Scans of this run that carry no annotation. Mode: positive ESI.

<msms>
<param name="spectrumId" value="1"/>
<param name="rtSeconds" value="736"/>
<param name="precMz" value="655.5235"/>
<masses>265.2437 327.2227 337.1021 338.1026 339.1084 339.2842 341.1943 343.2223 345.2428 369.2388 373.2271 375.2246 653.5262 655.5245</masses>
<heights>12 21 74 75 21 19 11 16 30 31 11 19 80 100</heights>
</msms>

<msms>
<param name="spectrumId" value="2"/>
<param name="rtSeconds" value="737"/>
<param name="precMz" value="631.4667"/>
<masses>318.2105 319.1927 321.2380 327.2248 328.2289 345.2017 345.2456 349.2086 349.2735 350.2112 351.2198 628.4954 629.5113 631.4716</masses>
<heights>5 5 7 38 10 5 6 100 3 17 4 7 22 44</heights>
</msms>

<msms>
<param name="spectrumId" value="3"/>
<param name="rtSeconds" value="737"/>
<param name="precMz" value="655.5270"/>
<masses>187.1460 327.2266 337.1021 338.1059 339.1068 343.2189 345.2374 346.2413 369.2385 370.2401 373.2333 379.2762 653.5289 655.5308</masses>
<heights>9 14 50 56 11 15 36 10 41 10 9 18 100 70</heights>
</msms>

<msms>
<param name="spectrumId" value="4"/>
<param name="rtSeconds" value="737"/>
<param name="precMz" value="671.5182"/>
<masses>281.2435 325.2096 387.2498 388.2527 389.2518 415.2896 495.3623 603.5029 605.4298 631.4649 632.4717 668.5037 669.5539 671.5192</masses>
<heights>13 9 100 16 12 8 8 8 8 11 14 10 8 94</heights>
</msms>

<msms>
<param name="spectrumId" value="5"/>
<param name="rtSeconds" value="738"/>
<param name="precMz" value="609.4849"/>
<masses>167.0533 239.0912 285.0077 299.0587 305.2462 324.2596 327.2263 328.2271 355.0693 356.0730 357.0713 606.5164 607.5128 609.4843</masses>
<heights>7 13 8 10 4 5 26 8 15 8 4 24 12 100</heights>
</msms>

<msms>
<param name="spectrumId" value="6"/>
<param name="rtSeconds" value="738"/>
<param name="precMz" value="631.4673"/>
<masses>317.2086 318.2143 319.1856 321.2338 327.2256 328.2281 349.2085 350.2173 351.2214 560.5036 628.4901 629.4539 629.5056 631.4646</masses>
<heights>5 6 6 10 52 9 100 21 7 4 5 5 24 51</heights>
</msms>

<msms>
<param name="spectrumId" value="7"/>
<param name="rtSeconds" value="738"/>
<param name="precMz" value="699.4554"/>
<masses>221.1497 253.0709 327.2261 328.2257 349.2120 350.2193 389.2247 401.2302 415.2356 631.4695 632.4696 633.4645 696.5307 697.5565</masses>
<heights>6 9 36 9 77 19 10 9 7 90 38 20 5 100</heights>
</msms>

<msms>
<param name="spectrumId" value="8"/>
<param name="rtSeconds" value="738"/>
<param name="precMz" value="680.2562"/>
<masses>337.1042 338.1057 365.1344 366.1359</masses>
<heights>43 10 100 16</heights>
</msms>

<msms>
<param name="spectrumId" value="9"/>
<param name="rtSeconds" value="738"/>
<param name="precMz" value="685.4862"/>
<masses>117.0895 157.1209 175.1301 233.1740 409.2677 438.2841 447.2927 467.3131 496.3251 505.3393 563.3814 621.4136 679.4576 683.5267</masses>
<heights>32 40 100 53 59 35 34 34 33 41 34 35 36 63</heights>
</msms>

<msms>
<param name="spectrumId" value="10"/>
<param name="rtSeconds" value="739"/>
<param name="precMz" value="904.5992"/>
<masses>249.1104 309.2763 310.2787 311.2951 364.7526 365.1387 513.3904 557.4150 558.4385 631.4670 901.6392 902.1212 902.6180 904.6010</masses>
<heights>14 65 14 9 10 12 15 21 10 11 11 91 91 100</heights>
</msms>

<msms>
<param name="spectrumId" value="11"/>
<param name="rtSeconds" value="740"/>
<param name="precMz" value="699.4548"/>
<masses>216.1332 295.1989 309.1330 327.2229 349.2097 350.2101 403.2504 403.2757 560.4988 561.5061 631.4657 632.4724 633.4738 697.5609</masses>
<heights>7 6 10 14 77 21 8 9 11 9 100 36 17 99</heights>
</msms>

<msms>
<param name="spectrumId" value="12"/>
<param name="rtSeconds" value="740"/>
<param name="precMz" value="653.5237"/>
<masses>337.1032 338.1080 339.1116 345.2449 369.2340 375.2232 650.4732 651.4897 653.5319</masses>
<heights>100 20 4 4 7 5 4 3 27</heights>
</msms>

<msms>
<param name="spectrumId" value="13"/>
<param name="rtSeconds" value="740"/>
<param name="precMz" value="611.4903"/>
<masses>109.0984 239.0958 247.2417 299.0554 305.2435 327.1821 327.2260 328.2325 329.2071 355.0699 356.0731 551.4412 608.5156 609.4857</masses>
<heights>4 4 3 3 4 3 20 7 5 6 4 4 5 100</heights>
</msms>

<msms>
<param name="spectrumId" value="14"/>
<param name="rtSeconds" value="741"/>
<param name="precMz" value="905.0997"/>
<masses>249.1038 309.2729 310.2832 365.1346 366.1328 513.3926 514.3934 557.4254 605.4995 900.6683 902.1191 902.6186 903.1215 905.0943</masses>
<heights>8 32 15 34 9 9 12 15 9 10 60 100 33 88</heights>
</msms>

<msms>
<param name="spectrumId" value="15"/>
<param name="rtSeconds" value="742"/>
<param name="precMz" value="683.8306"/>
<masses>117.0883 157.1175 175.1290 233.1718 338.1069 365.1299 366.1350 389.2459 447.2923 505.3298 563.3750 621.4203 679.4570 681.5493</masses>
<heights>67 50 82 48 52 75 98 61 61 100 87 55 66 43</heights>
</msms>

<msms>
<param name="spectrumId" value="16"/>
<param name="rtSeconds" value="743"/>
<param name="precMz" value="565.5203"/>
<masses>165.1602 247.2394 252.2674 253.2698 264.2672 265.2676 266.2753 282.2777 283.2747 285.1772 325.2082 562.5170 563.4609 563.5060</masses>
<heights>4 4 15 4 100 26 5 20 5 6 4 4 6 5</heights>
</msms>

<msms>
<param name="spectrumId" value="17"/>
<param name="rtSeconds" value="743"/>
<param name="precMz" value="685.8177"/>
<masses>117.0867 157.1205 175.1290 186.1186 233.1723 291.2170 389.2494 409.2601 447.2946 505.3363 563.3740 621.4186 679.4608 683.5160</masses>
<heights>80 75 56 47 86 52 83 51 83 86 46 100 59 31</heights>
</msms>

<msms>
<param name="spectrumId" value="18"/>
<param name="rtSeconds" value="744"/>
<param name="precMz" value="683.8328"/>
<masses>117.0863 157.1186 175.1317 186.1243 233.1723 365.1357 366.1355 389.2556 447.2946 467.3084 505.3355 563.3852 621.4205 679.4576</masses>
<heights>96 69 85 71 84 82 97 83 100 59 74 61 65 64</heights>
</msms>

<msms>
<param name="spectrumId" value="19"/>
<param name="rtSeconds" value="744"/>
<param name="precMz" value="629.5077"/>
<masses>319.1874 319.2233 321.2351 327.2254 328.2294 347.2492 349.2093 411.3625 412.3651 413.3627 560.5024 561.5032 562.5015 629.5117</masses>
<heights>11 64 22 18 7 8 28 88 29 9 100 40 7 77</heights>
</msms>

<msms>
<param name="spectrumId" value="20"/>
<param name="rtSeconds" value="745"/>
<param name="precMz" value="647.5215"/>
<masses>239.1164 255.2278 256.2307 309.1686 309.2735 319.1909 333.2721 334.2818 337.1019 349.2735 517.3839 518.3956 519.3831 647.5143</masses>
<heights>10 55 9 6 6 12 15 8 100 9 27 6 7 14</heights>
</msms>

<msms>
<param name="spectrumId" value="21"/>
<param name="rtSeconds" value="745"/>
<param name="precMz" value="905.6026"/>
<masses>93.0643 133.0819 309.2768 310.2723 365.1372 366.1444 639.4438 902.1241 902.6257 902.7427 903.1298 903.6324 903.7235 905.6056</masses>
<heights>12 16 50 19 69 21 12 82 89 11 59 45 10 100</heights>
</msms>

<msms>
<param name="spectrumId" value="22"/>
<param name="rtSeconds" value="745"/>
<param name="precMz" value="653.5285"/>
<masses>239.1215 317.1713 337.1010 338.1051 339.1026 343.2193 369.2380 371.2521 586.5141 587.5222 650.4852 651.4947 653.5299</masses>
<heights>4 4 100 18 3 6 5 3 11 6 6 7 37</heights>
</msms>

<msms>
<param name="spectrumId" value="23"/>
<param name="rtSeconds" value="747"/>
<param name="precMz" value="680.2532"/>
<masses>99.0746 115.0711 117.0847 175.1303 233.1732 337.1004 338.1044 365.1327 366.1378 367.1376 389.2478 447.2920 505.3349 563.3741</masses>
<heights>3 4 5 4 5 35 13 100 14 5 5 3 9 9</heights>
</msms>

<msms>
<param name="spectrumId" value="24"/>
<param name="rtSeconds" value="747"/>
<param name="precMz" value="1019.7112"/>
<masses>99.0774 157.1176 175.1315 186.1195 233.1708 273.1895 302.2039 360.2550 795.5489 1016.2300 1016.7219 1017.2400 1017.7410 1019.7107</masses>
<heights>15 16 21 16 28 21 15 14 14 37 69 47 37 100</heights>
</msms>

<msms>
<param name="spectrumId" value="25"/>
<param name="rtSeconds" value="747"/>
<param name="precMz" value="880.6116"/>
<masses>175.1285 177.1134 293.1393 309.2740 310.2775 320.2265 513.3889 557.4197 877.6274 878.1375 878.6319 878.7180 878.9442 880.6109</masses>
<heights>12 14 13 100 20 20 33 38 46 56 35 15 10 98</heights>
</msms>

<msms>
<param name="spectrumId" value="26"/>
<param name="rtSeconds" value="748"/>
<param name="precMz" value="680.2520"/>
<masses>99.0784 117.0861 175.1292 337.1026 338.1060 365.1336 366.1370 389.2486 447.2879 505.3318 563.3756 621.4133</masses>
<heights>4 9 6 36 10 100 20 5 5 8 6 4</heights>
</msms>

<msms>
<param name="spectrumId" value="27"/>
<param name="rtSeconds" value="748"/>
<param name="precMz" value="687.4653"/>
<masses>117.0854 175.1274 186.1220 233.1762 273.1896 409.2605 438.2865 447.2879 496.3229 505.3332 525.3445 563.3735 679.4552 687.4732</masses>
<heights>37 41 38 31 34 39 31 53 36 53 36 56 38 100</heights>
</msms>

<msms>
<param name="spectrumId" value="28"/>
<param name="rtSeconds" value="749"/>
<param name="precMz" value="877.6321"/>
<masses>226.9528 249.1109 271.2050 293.1332 303.7056 309.2746 310.2816 331.2176 337.1006 513.3891 557.4156 560.5024 875.7246 877.6301</masses>
<heights>9 12 10 10 9 100 17 9 51 27 19 11 9 56</heights>
</msms>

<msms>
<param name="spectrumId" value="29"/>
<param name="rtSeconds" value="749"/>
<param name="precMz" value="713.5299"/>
<masses>109.0993 175.1253 195.1247 226.9520 235.1301 317.2032 401.2289 402.2346 429.3206 587.5187 687.1277 687.8132 711.5176 713.5298</masses>
<heights>8 6 8 6 8 9 100 14 6 10 19 6 17 55</heights>
</msms>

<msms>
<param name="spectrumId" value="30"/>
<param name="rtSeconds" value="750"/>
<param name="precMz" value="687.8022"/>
<masses>117.0866 157.1151 233.1712 389.2535 409.2623 438.2835 447.2905 467.3058 496.3280 505.3260 679.4621 685.4329 685.5415 687.8016</masses>
<heights>45 38 49 82 52 45 73 47 38 41 58 100 47 82</heights>
</msms>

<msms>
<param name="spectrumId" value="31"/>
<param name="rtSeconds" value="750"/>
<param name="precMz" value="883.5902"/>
<masses>157.1202 249.1066 291.2669 309.2779 349.2716 364.2479 557.4166 879.6725 880.1107 880.2595 880.6268 881.1219 881.6557 883.5905</masses>
<heights>17 30 23 36 18 35 26 22 87 20 93 78 50 100</heights>
</msms>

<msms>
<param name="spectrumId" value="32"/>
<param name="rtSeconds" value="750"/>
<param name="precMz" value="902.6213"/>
<masses>226.9483 249.1067 309.2752 310.2844 337.1057 365.1377 513.3900 514.3942 557.4181 558.4170 899.6426 900.1500 900.6429 902.6257</masses>
<heights>11 10 100 23 10 10 53 18 31 10 40 47 38 73</heights>
</msms>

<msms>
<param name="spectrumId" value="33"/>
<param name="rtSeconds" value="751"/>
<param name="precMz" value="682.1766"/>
<masses>117.0856 175.1303 233.1721 337.1032 338.1040 365.1337 366.1372 447.2909 505.3342 563.3764 607.3903 621.4178 663.4600 679.4548</masses>
<heights>14 13 20 50 13 100 31 10 12 10 11 8 10 9</heights>
</msms>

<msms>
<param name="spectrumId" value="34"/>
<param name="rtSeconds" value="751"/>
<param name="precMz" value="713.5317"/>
<masses>236.1247 249.0274 306.2377 317.2148 401.2285 402.2306 403.2458 429.2627 455.3265 587.5248 687.5250 711.5143 711.5640 713.5307</masses>
<heights>9 9 10 10 100 44 11 13 11 10 10 14 32 86</heights>
</msms>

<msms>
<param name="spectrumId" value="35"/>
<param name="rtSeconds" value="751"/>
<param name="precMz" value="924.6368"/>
<masses>226.9477 249.1107 261.1057 309.2740 310.2798 365.1397 513.3918 557.4209 921.6551 922.0095 922.1616 922.6576 923.0081 924.6333</masses>
<heights>13 10 9 45 13 11 10 10 22 100 28 13 27 42</heights>
</msms>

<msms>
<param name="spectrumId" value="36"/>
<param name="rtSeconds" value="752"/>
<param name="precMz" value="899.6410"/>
<masses>226.9424 249.1074 294.1396 309.2755 310.2780 337.0959 513.3896 514.3972 557.4173 558.4203 767.4384 897.6225 897.6693 899.6414</masses>
<heights>9 12 10 63 11 17 38 12 19 11 10 13 23 100</heights>
</msms>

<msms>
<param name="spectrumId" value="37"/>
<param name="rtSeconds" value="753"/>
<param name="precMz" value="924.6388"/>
<masses>177.1129 226.9466 309.2802 362.9236 365.1326 513.3890 514.3933 920.6705 921.6642 922.0090 922.1634 922.6685 923.0141 924.6431</masses>
<heights>7 13 27 9 14 16 9 8 16 100 11 20 31 26</heights>
</msms>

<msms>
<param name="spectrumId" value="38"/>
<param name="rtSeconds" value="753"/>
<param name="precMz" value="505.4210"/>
<masses>165.0909 173.0648 195.0979 195.1310 203.1142 223.1647 261.1046 333.2743 338.1413 367.1301 371.1697 387.3733 503.3544 505.4268</masses>
<heights>12 5 6 4 6 5 4 18 4 4 5 6 13 100</heights>
</msms>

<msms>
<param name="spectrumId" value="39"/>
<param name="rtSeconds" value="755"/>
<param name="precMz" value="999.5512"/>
<masses>337.1024 338.1067 339.1056 685.4351 686.4349</masses>
<heights>100 20 4 14 6</heights>
</msms>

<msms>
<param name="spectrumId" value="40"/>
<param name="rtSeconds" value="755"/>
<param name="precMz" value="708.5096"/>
<masses>365.1335 366.1372 367.1383 495.2636 496.2703 551.3243 552.3315 553.3306 607.3881 608.3942 609.4017 663.4512 664.4570 706.5602</masses>
<heights>100 25 5 43 6 40 19 6 46 23 7 38 18 15</heights>
</msms>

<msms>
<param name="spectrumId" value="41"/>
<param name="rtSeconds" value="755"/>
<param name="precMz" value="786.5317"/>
<masses>123.0869 124.0836 125.0858 177.1071 184.0703 238.1203 262.2515 307.2573 445.2296 782.5980 783.5720</masses>
<heights>6 100 12 3 8 4 6 11 12 3 4</heights>
</msms>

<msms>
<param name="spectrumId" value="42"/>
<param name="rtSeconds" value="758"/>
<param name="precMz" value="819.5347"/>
<masses>280.2591 337.1031 338.1024 505.4188 506.4205 531.4205 533.4316 636.5862 637.5955 654.6012 685.4307 686.4305 815.6826 817.7054</masses>
<heights>12 100 10 34 15 8 9 11 12 16 25 7 7 7</heights>
</msms>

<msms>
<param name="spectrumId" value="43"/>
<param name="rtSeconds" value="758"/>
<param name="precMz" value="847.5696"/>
<masses>122.1420 226.9512 249.1077 283.2626 337.0989 365.1326 366.1365 505.4185 506.4054 506.4361 513.3898 781.6036 843.6321 847.5793</masses>
<heights>5 7 5 11 14 100 26 23 6 5 6 5 5 8</heights>
</msms>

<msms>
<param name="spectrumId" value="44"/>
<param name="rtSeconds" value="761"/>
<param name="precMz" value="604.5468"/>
<masses>149.1225 171.1170 196.1404 255.2285 256.2339 261.1060 283.2658 291.1848 295.2187 333.2730 365.1345 365.1778 366.1371 602.4750</masses>
<heights>5 4 5 100 21 5 8 4 10 6 35 6 8 7</heights>
</msms>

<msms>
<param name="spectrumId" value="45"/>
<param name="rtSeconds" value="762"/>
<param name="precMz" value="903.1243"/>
<masses>149.0905 309.2771 310.2778 337.1046 365.1317 513.3888 514.3982 515.3975 557.4158 838.6455 899.6413 900.1427 900.6433 903.1313</masses>
<heights>12 100 17 10 12 41 12 10 23 28 47 49 35 45</heights>
</msms>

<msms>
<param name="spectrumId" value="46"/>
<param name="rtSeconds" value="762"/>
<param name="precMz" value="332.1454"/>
<masses>102.9588 105.0289 106.0332 149.0556 150.0642 187.1173 226.1443 240.2633</masses>
<heights>4 83 11 100 13 4 4 6</heights>
</msms>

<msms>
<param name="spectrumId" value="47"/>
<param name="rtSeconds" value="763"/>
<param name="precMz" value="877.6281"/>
<masses>133.0814 157.1165 249.1084 293.1394 309.2746 310.2802 337.1027 342.2349 365.1336 513.3949 514.3961 557.4192 875.6278 877.6300</masses>
<heights>9 7 7 7 100 16 8 7 8 33 13 23 8 58</heights>
</msms>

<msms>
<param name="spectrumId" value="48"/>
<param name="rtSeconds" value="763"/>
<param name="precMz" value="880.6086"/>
<masses>117.0879 309.2767 310.2820 337.0976 513.3931 514.3947 557.4222 558.4189 877.6321 878.1336 878.6393 878.7200 878.9717 880.6063</masses>
<heights>7 99 20 5 23 23 21 15 36 42 32 9 5 100</heights>
</msms>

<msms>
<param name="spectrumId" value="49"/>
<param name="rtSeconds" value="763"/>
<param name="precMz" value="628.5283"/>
<masses>97.0957 149.1270 163.1488 219.2091 237.2186 245.2256 247.2426 265.2491 279.2313 283.2607 319.1863 319.2206 321.2373 323.2554</masses>
<heights>24 31 24 39 42 38 30 27 25 40 39 100 67 30</heights>
</msms>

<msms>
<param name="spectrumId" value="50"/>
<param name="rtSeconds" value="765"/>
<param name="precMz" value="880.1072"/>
<masses>149.0912 273.1782 291.2607 293.1361 309.2755 310.2812 311.2845 365.1314 513.3947 514.3954 557.4156 877.6288 878.1354 880.1086</masses>
<heights>7 6 7 9 100 28 9 6 35 15 28 83 45 76</heights>
</msms>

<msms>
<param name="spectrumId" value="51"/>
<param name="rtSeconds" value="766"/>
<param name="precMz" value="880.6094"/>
<masses>249.1124 309.2758 309.3209 310.2797 441.3521 513.3940 514.4072 557.4191 558.4205 877.6277 878.1298 878.6326 878.7255 880.6118</masses>
<heights>7 100 8 24 10 42 10 26 16 49 93 25 8 57</heights>
</msms>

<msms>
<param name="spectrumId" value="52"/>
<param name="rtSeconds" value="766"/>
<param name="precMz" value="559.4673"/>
<masses>136.1169 151.0949 158.9525 193.1958 255.2329 264.2643 273.1784 277.2174 283.2690 305.2503 338.1058 541.4111 557.4523 559.4656</masses>
<heights>7 6 9 7 21 12 12 7 7 11 6 6 17 100</heights>
</msms>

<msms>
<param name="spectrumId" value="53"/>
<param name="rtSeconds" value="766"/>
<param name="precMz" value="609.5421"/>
<masses>93.0643 97.0988 107.0816 121.0951 181.1570 223.2021 245.2199 247.2384 263.2373 265.2529 311.2905 327.2197 337.0993 365.1350</masses>
<heights>29 40 33 33 37 35 29 97 51 100 63 41 33 35</heights>
</msms>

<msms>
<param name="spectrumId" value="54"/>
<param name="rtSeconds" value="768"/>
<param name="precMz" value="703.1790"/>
<masses>117.0884 157.1189 175.1289 186.1211 215.1407 307.2602 365.1328 380.2403 409.2675 438.2853 447.2888 533.4550 563.3815 679.4471</masses>
<heights>16 24 15 10 17 42 100 11 10 13 11 10 10 10</heights>
</msms>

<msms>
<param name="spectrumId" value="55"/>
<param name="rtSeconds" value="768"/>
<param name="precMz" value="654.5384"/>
<masses>167.1031 307.2599 317.1723 337.1034 338.1063 339.1102 654.5350</masses>
<heights>3 6 14 100 40 5 12</heights>
</msms>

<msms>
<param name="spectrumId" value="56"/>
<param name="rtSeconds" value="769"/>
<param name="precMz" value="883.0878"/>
<masses>309.2778 310.2792 364.2465 408.7702 513.4012 514.3943 558.4173 739.4486 879.1354 879.6349 880.1072 880.6117 881.1130 883.0895</masses>
<heights>43 17 8 7 14 9 8 7 15 13 68 100 39 94</heights>
</msms>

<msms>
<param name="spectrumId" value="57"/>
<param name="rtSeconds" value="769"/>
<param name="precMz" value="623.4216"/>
<masses>133.0964 183.1350 219.2066 273.1778 279.2272 297.2339 299.1923 327.2255 328.2393 555.4365 556.4343 557.4377 621.5002 621.5411</masses>
<heights>10 33 8 38 30 8 10 100 11 66 39 11 14 8</heights>
</msms>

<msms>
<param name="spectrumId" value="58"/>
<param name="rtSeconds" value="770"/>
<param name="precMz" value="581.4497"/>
<masses>263.2384 264.2723 299.1931 300.2041 327.2257 328.2285 581.4509</masses>
<heights>5 6 88 9 100 20 38</heights>
</msms>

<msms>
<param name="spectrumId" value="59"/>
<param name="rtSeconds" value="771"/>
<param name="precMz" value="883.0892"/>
<masses>293.1339 298.2140 309.2755 310.2797 365.1314 513.3920 514.3954 557.4185 558.4301 878.6487 880.1113 880.6075 881.1080 883.0890</masses>
<heights>11 9 48 24 16 26 9 15 13 8 74 96 44 100</heights>
</msms>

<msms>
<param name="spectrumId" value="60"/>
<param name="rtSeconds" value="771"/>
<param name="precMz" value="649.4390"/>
<masses>255.2268 299.1942 327.2249 337.1021 338.1055 581.4534</masses>
<heights>9 5 11 100 14 13</heights>
</msms>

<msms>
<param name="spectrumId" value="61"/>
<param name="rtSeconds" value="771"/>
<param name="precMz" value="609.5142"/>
<masses>95.0777 125.1290 149.1283 151.1041 245.2218 247.2386 249.2177 265.2501 267.1566 285.2392 299.2546 311.2864 329.2465 607.4582</masses>
<heights>50 39 44 38 40 100 44 94 35 45 61 60 32 75</heights>
</msms>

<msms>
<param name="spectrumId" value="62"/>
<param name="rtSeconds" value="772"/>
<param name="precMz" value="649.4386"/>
<masses>255.2318 299.1931 327.2240 337.1023 338.1053 581.4518 582.4523</masses>
<heights>6 8 8 100 18 11 4</heights>
</msms>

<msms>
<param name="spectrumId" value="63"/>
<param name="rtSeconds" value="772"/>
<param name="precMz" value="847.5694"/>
<masses>149.0956 283.2642 337.1025 338.1045 533.4529 845.5739</masses>
<heights>4 10 100 13 12 3</heights>
</msms>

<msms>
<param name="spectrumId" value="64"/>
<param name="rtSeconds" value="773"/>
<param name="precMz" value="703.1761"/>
<masses>87.0392 108.0814 117.0883 175.1301 233.1721 307.2582 308.2620 365.1321 447.2897 496.3273 505.3334 563.3708 621.4195 679.4580</masses>
<heights>19 19 20 36 34 30 23 100 25 17 22 19 23 40</heights>
</msms>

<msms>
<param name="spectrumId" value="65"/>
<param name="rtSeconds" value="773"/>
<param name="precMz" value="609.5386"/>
<masses>109.0954 135.1125 147.1129 245.2218 247.2421 263.2352 265.2490 311.2980 325.2127 326.2112 327.1915 327.2245 329.2320 607.4586</masses>
<heights>21 33 26 30 32 28 81 23 100 37 21 98 22 30</heights>
</msms>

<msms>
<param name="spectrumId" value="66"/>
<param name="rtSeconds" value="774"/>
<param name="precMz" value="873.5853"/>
<masses>149.0931 177.1100 249.1117 309.2770 337.1019 338.1032 365.1345 366.1370 513.3912 533.4632 557.4173 559.4690 593.2716 871.5626</masses>
<heights>8 6 4 26 100 22 88 16 7 6 8 20 5 8</heights>
</msms>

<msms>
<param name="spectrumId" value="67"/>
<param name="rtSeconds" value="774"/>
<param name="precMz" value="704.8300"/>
<masses>117.0872 157.1172 175.1292 233.1715 313.1925 365.1338 366.1348 389.2498 438.2790 447.2937 563.3771 621.4132 679.4564 680.4589</masses>
<heights>12 12 7 15 6 100 11 10 6 11 6 8 12 7</heights>
</msms>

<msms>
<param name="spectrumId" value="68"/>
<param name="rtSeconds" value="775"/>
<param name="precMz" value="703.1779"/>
<masses>117.0873 157.1166 175.1305 233.1743 307.2561 365.1345 389.2494 438.2878 467.3060 505.3297 563.3846 679.4535 701.5436 701.5762</masses>
<heights>58 22 29 30 16 100 30 19 16 16 21 23 22 26</heights>
</msms>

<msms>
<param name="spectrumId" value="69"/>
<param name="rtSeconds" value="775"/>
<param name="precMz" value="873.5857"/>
<masses>177.1140 249.1114 309.2751 310.2762 337.1024 338.1048 365.1354 366.1367 557.4109 559.4716 593.2711 594.2874 871.5670 871.6473</masses>
<heights>4 6 41 5 100 19 63 17 12 11 4 4 10 6</heights>
</msms>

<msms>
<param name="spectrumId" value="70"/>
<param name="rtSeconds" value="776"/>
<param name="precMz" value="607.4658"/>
<masses>111.0756 245.2272 255.2286 256.2316 265.2489 311.2948 325.2086 326.2119 327.2234 328.2307 365.1318 604.5369 605.5037 607.4674</masses>
<heights>5 5 22 6 4 4 97 18 100 12 7 4 5 48</heights>
</msms>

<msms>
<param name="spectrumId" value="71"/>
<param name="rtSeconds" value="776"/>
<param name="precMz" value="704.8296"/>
<masses>117.0857 157.1198 175.1275 215.1441 233.1714 247.8256 365.1346 366.1339 447.2964 487.3248 505.3346 563.3722 679.4556 702.5390</masses>
<heights>12 10 9 8 9 6 100 9 9 6 8 9 9 5</heights>
</msms>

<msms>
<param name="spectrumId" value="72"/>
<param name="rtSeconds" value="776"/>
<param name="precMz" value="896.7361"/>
<masses>283.2602 284.2631 309.2759 310.2809 337.1020 338.1055 365.1310 513.3991 581.4556 583.4605 584.4734 585.4860 586.4947 896.7327</masses>
<heights>92 18 24 7 100 17 10 13 14 10 9 31 10 43</heights>
</msms>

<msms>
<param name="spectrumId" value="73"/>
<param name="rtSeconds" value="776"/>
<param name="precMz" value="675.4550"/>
<masses>243.0927 281.2466 325.2093 326.2132 327.2258 328.2244 337.1030 357.2765 365.1333 607.4634 608.4691 609.4658 673.4918 673.5519</masses>
<heights>7 5 52 9 48 11 46 7 100 79 19 7 7 6</heights>
</msms>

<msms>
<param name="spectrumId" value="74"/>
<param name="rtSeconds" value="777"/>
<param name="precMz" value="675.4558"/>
<masses>325.2088 326.2125 327.2243 328.2260 337.1042 365.1353 366.1402 505.3513 607.4706 608.4663 672.5474 673.5345</masses>
<heights>39 4 25 6 32 100 5 3 50 20 3 9</heights>
</msms>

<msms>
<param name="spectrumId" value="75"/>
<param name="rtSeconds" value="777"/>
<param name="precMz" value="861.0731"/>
<masses>117.0874 293.1393 309.2769 310.2805 325.1928 349.1855 513.3930 857.6752 858.0933 858.5967 858.6701 858.7256 859.1011 861.0730</masses>
<heights>15 15 85 24 15 15 36 35 55 100 45 17 48 76</heights>
</msms>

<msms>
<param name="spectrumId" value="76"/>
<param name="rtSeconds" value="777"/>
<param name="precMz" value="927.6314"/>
<masses>283.2630 309.2784 310.2766 337.1086 365.1346 366.1388 585.4842 586.4855</masses>
<heights>3 12 7 3 100 12 14 3</heights>
</msms>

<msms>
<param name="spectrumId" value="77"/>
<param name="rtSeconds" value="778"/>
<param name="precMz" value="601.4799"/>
<masses>131.1047 136.1256 223.1280 233.1469 255.2296 261.1072 261.1556 265.2496 291.1927 315.1952 345.2385 346.2413 365.1347 601.4818</masses>
<heights>7 7 7 7 100 7 11 14 17 7 41 12 33 58</heights>
</msms>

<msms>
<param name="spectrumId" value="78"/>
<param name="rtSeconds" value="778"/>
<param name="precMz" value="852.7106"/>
<masses>149.0920 177.1134 249.1132 283.2600 284.2671 293.1364 300.1982 309.2751 310.2802 337.1049 338.1125 513.3890 557.4202 852.7193</masses>
<heights>12 10 26 100 25 14 10 82 18 10 9 16 19 29</heights>
</msms>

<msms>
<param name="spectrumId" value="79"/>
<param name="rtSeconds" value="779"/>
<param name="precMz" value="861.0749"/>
<masses>133.0794 175.1243 249.1091 309.2753 310.2783 513.3940 557.4210 857.6642 858.0891 858.5219 858.6012 858.6690 859.0942 861.0704</masses>
<heights>9 15 15 32 12 28 23 52 23 12 65 35 38 100</heights>
</msms>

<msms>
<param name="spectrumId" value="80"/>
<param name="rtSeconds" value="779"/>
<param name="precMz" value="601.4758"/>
<masses>129.0851 134.0744 223.1265 252.2393 255.2260 256.2285 262.1457 291.1875 345.2377 346.2371 348.2597 365.1352 599.4645 601.4752</masses>
<heights>7 7 7 8 100 15 7 34 50 13 8 23 10 84</heights>
</msms>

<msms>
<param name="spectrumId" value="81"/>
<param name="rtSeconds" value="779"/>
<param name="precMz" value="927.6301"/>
<masses>309.2761 365.1331 366.1365 367.1389 583.4741 585.4851 586.4832</masses>
<heights>10 100 23 4 3 14 7</heights>
</msms>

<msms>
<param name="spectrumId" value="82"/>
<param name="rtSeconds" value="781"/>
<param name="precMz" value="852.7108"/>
<masses>117.0890 249.1133 283.2617 284.2659 293.1366 309.2753 310.2812 327.2851 337.1017 513.3976 557.4226 558.4106 850.6865 852.7097</masses>
<heights>6 5 100 24 5 46 13 12 8 11 11 5 6 36</heights>
</msms>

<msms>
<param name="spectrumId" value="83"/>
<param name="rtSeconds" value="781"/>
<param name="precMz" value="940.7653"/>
<masses>107.0873 135.1126 177.1049 271.2648 283.2607 284.2666 315.2967 327.2879 416.3439 601.4713 629.4030 937.7253 938.7187 940.7690</masses>
<heights>5 5 8 5 100 27 4 6 5 7 5 6 5 49</heights>
</msms>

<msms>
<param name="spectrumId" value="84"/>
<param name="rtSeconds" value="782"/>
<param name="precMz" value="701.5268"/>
<masses>115.0741 117.0857 157.1183 175.1297 215.1643 233.1708 291.2168 307.2596 389.2514 447.2929 505.3365 563.3747 621.4161 679.4564</masses>
<heights>28 85 54 100 33 65 47 79 53 54 60 32 45 40</heights>
</msms>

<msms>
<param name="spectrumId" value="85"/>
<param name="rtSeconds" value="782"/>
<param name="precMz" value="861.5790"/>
<masses>309.2790 310.2808 513.3982 557.4180 558.4200 854.5810 857.6650 858.0985 858.5944 858.6626 859.0914 859.6073 859.6851 861.5867</masses>
<heights>71 37 55 24 33 21 67 100 99 99 74 47 41 74</heights>
</msms>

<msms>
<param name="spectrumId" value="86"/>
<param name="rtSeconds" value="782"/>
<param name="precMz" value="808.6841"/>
<masses>109.0939 139.1092 177.1094 217.1182 283.2593 284.2659 315.2869 327.2228 487.3344 607.4614 608.4871 805.6343 806.7174 808.6786</masses>
<heights>8 7 6 8 100 23 9 8 8 32 7 7 7 17</heights>
</msms>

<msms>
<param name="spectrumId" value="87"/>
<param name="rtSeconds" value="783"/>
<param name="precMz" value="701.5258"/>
<masses>115.0714 117.0875 157.1189 175.1301 186.1217 233.1728 291.2150 302.2032 307.2602 389.2457 447.2922 505.3317 563.3757 621.4142</masses>
<heights>41 68 53 89 35 100 42 32 62 45 37 38 62 34</heights>
</msms>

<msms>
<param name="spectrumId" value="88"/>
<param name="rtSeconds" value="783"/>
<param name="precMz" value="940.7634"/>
<masses>90.0491 133.0835 167.0564 177.1048 251.0886 281.2470 283.2603 284.2603 407.3724 608.4661 677.5457 821.6707 923.7654 940.7659</masses>
<heights>4 5 3 4 3 4 100 13 4 4 3 3 4 57</heights>
</msms>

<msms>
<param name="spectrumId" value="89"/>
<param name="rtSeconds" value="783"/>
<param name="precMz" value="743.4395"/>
<masses>307.2591 325.2104 326.2084 327.2260 427.2077 429.2497 457.3025 607.4660 608.4661 609.4717 739.5386 739.5868 740.5928 741.5551</masses>
<heights>9 49 13 24 6 5 6 100 32 8 6 7 5 12</heights>
</msms>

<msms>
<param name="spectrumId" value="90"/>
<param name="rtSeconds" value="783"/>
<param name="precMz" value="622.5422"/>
<masses>95.0404 151.1483 195.1537 197.1293 277.2112 278.2181 279.2318 309.2376 311.1949 323.2514 327.2235 619.5235 620.5355 622.5360</masses>
<heights>7 8 6 10 10 7 29 15 11 23 16 100 61 14</heights>
</msms>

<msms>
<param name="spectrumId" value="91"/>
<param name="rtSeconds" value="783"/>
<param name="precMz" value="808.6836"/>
<masses>97.1027 131.0658 151.1041 177.1575 283.2604 284.2625 316.2741 327.2904 385.2966 607.3634 607.4700 608.4658 806.5654 808.6781</masses>
<heights>5 4 4 4 100 15 6 5 4 4 34 14 7 16</heights>
</msms>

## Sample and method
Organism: Homo sapiens
Mass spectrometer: maXis
Study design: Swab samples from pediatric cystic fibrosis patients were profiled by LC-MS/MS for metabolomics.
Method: maXis LC-MS/MS
Clinical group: pediatric cystic fibrosis
Title: Pediatric CF samples
